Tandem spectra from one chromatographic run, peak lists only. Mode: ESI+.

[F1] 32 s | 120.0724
strong (>30%): 91.0467 103.0454
medium (5-30%): 77.0322 92.0497 102.0375 104.0474 118.0546 118.0777 120.0699

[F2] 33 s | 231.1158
strong (>30%): 84.0739 126.0804
medium (5-30%): 85.0750 102.0817 112.0650 127.0818 129.0912 130.0745 189.1100

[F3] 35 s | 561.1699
strong (>30%): 340.0878 561.1688
medium (5-30%): 125.0164 148.0312 226.0600 244.0706 250.0592 341.0908 489.1494 543.1582
weak (<5%): 126.0503 168.0601 190.0403 268.0688 460.1244 471.1399 490.1548

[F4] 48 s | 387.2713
strong (>30%): 118.0862 211.1440 270.1922
medium (5-30%): 98.0584 141.1013 183.1492 187.1083 212.1467 253.1650 271.1953
weak (<5%): 84.0811 140.0687 205.0807

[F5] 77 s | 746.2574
strong (>30%): 147.0591 277.1180 321.1063 404.1411 482.1725 594.2263 616.1910
medium (5-30%): 126.0537 138.0543 149.0751 181.0456 250.0693 251.0698 278.0633 302.1334 304.0796 386.1269 451.1683 464.1628 483.1749 484.1681 612.2374

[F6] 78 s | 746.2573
strong (>30%): 147.0578 250.0691 278.0609 321.1055 404.1402 451.1700 482.1725 616.1921
medium (5-30%): 126.0547 149.0741 162.0749 277.1214 293.1032 302.1321 304.0805 306.0808 411.1354 483.1738 484.1707 594.2284 617.1938 746.2523

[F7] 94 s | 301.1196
strong (>30%): 130.0660 301.1178
medium (5-30%): 84.0782 98.0598 98.9862 107.0481 129.1015 131.0657 136.0750 155.0799 163.0069 169.0744 170.0584 189.1231 196.0827 203.0744 206.0758 231.0631 249.0777 261.1234 283.1126 299.0839

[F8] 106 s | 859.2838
strong (>30%): 178.0724 859.2859
medium (5-30%): 179.0751 214.0715 259.0940 297.1090 343.1179 423.1522 454.1412 499.1710 517.1691 583.1854 664.2125 682.2232 813.2772 841.2743
weak (<5%): 241.0791 295.1115 296.0971 556.2012 584.1849 688.1690

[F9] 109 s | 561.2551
strong (>30%): 213.0532 231.0650 249.0758 344.1485 362.1589 387.1534 405.1647
medium (5-30%): 98.9837 129.1035 132.1023 203.0715 221.0837 231.0981 232.0667 240.0690 250.0754 267.0881 309.1095 345.1520 363.1598 388.1448 406.1669

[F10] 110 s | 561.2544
strong (>30%): 213.0544 231.0646 249.0757 362.1597 387.1541 405.1644
medium (5-30%): 129.1012 185.0594 203.0716 221.0835 223.0967 232.0664 240.0711 250.0772 267.0878 298.1435 309.1086 316.1508 344.1478 363.1604 388.1513 406.1640

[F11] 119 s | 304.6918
strong (>30%): 84.0813 98.9901 115.0855 127.0878 129.1015 130.0871 138.0654 145.9900 152.0745 155.0811 158.1155 172.0936 181.1016 185.0560 200.0712 203.0680 212.0396 213.0530 214.1028 227.1413 231.0648 244.1686

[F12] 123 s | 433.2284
strong (>30%): 201.1232
medium (5-30%): 86.0962 120.0826 155.1151 178.0724 183.1156 185.1652 203.1268 205.1162 229.1182
weak (<5%): 88.0376 112.1142 184.0958 202.1270 206.1258 213.1616 229.1586

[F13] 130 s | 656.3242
strong (>30%): 120.0451 127.0881 129.1006 155.0804 268.1275 415.1824 416.1851 472.2021 656.3259
medium (5-30%): 136.0599 138.0560 141.0627 157.0967 186.0772 204.0868 211.1070 226.1209 241.0817 242.1500 311.2079 318.1273 339.2051

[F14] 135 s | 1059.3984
strong (>30%): 318.1177
medium (5-30%): 126.0543 138.0535 168.0654 210.0756 228.0867 319.1213 336.1266 521.1968 522.1971 838.3082
weak (<5%): 320.1224 539.2004

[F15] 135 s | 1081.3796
strong (>30%): 1081.3796
medium (5-30%): 228.0821 318.1161 522.2050 543.1808 544.1785 561.1908 764.2687 860.2899 861.2875 862.2939
weak (<5%): 126.0539 165.0708 168.0677 276.1065 340.1028 562.1876 668.2148 765.2661 770.2636 1009.3614 1078.5105

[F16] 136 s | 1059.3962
strong (>30%): 318.1184
medium (5-30%): 126.0540 138.0551 168.0665 210.0754 228.0874 319.1218 336.1286 521.1946 838.3082
weak (<5%): 204.0877

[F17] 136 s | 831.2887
strong (>30%): 178.0728 297.1096
medium (5-30%): 120.0443 168.0635 179.0757 241.0842 295.0929 298.1091 343.1130 472.1548 517.1774 654.2250 655.2312 831.2874
weak (<5%): 214.0727 259.0917 388.1390

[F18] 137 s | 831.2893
strong (>30%): 178.0724
medium (5-30%): 120.0443 126.0534 168.0666 179.0755 277.0998 295.0940 297.1082 298.1115 318.1197 343.1131 388.1371 472.1584 517.1786 654.2252 655.2293 829.3856
weak (<5%): 138.0558 241.0816 636.2139 656.2252 831.2834

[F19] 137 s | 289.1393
strong (>30%): 118.0644 120.0439 128.0467 130.0636 132.1018 146.0600 148.0493 149.0581 165.0650 178.0711 180.0820 188.0674
medium (5-30%): 102.0573 108.0542 119.0397 129.0748 131.0692 132.0441 136.1039 143.0728 179.0785 201.1242

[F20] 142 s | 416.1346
strong (>30%): 120.0404 178.0668
medium (5-30%): 84.0409 102.0513 110.0675 121.0440 129.0989 130.0456 148.0547 149.0543 161.0408 168.0599 176.0514 179.0683 214.0632 241.0735 295.0847 297.0992
weak (<5%): 96.0781 136.0493 196.0541

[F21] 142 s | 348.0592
strong (>30%): 136.0575 178.0660 295.0809
medium (5-30%): 84.0418 84.0778 102.0497 110.0682 116.0685 120.0383 120.0749 129.0980 130.0451 132.0980 149.0562 174.0967 176.0527 181.0951 197.1306 201.1198 203.1176 237.1292 259.0876

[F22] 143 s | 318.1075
strong (>30%): 102.0864 120.0760 129.0972
medium (5-30%): 84.0421 84.0787 114.0885 115.0811 116.0669 123.1110 130.0451 130.0598 136.0567 142.0846 165.0936 173.1214 196.1008 200.0589 213.0917 216.1336 235.9963 240.1289 241.1038

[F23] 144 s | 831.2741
strong (>30%): 178.0693 297.1036
medium (5-30%): 120.0419 179.0712 295.0879 298.1059 472.1461 517.1683 654.2110
weak (<5%): 343.1065 655.2131

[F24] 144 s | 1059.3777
strong (>30%): 318.1123
medium (5-30%): 108.0423 126.0527 138.0514 168.0628 204.0810 210.0721 228.0826 319.1155 336.1212 521.1873 522.1903 838.2893
weak (<5%): 186.0738 320.1157

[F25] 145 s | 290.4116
strong (>30%): 105.0534 120.0416 129.0990 137.0429 139.9999 142.0146 149.0564 165.0615 178.0702 179.0777 180.0761 226.0361 271.0533
medium (5-30%): 110.0693 119.0353 124.0042 148.0485 204.0147 207.0416 227.0614 235.0362 253.0379

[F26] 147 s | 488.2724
strong (>30%): 130.0765 147.1029 201.1098 229.1017 260.1771 488.2710
medium (5-30%): 84.0748 86.0893 102.0482 112.0771 127.0763 129.0928 155.0723 155.1031 171.0642 178.0598 187.0573 202.1112 212.0866 215.1242 230.1060 373.2493

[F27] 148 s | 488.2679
strong (>30%): 86.0887 127.0753 129.0920 147.1006 201.1071 229.1004 260.1762 488.2660
medium (5-30%): 84.0758 110.0602 120.0686 130.0761 141.0897 155.0690 155.1058 171.0641 171.0956 175.1022 184.0822 202.1122 215.1198 299.0986

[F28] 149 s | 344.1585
strong (>30%): 84.0732 116.0601 120.0696 129.0900 155.1056 201.1054
medium (5-30%): 86.0909 96.0708 110.0612 112.0768 130.0753 136.0585 141.0919 143.1064 167.0696 183.1001 183.1363 184.0839 203.0888 247.1090 269.0205 272.1408

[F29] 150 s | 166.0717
strong (>30%): 103.0456 120.0709
medium (5-30%): 77.0283 83.9409 84.0739 84.9521 94.0485 98.0892 99.0187 102.0402 104.0530 105.0526 108.9984 109.0622 110.0552 119.0619 121.0265 122.0732 133.0633 139.1176 140.0322 146.0535

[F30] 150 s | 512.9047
strong (>30%): 115.0743 126.0427 129.0906 136.0644 138.0417 141.0888 143.0686 155.0670 167.0664 169.0814 183.1338 184.0902 186.0705 200.1219 212.0834 226.1346 283.1143 297.1663
medium (5-30%): 120.0687 148.0463 169.1193 226.0969

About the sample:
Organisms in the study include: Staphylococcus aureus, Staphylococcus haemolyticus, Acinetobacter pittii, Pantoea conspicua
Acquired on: maXis
Method: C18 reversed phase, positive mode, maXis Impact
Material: bacterial isolate extract
Extract: 50% methanol
Study: Metabolome vs Metagenome Project
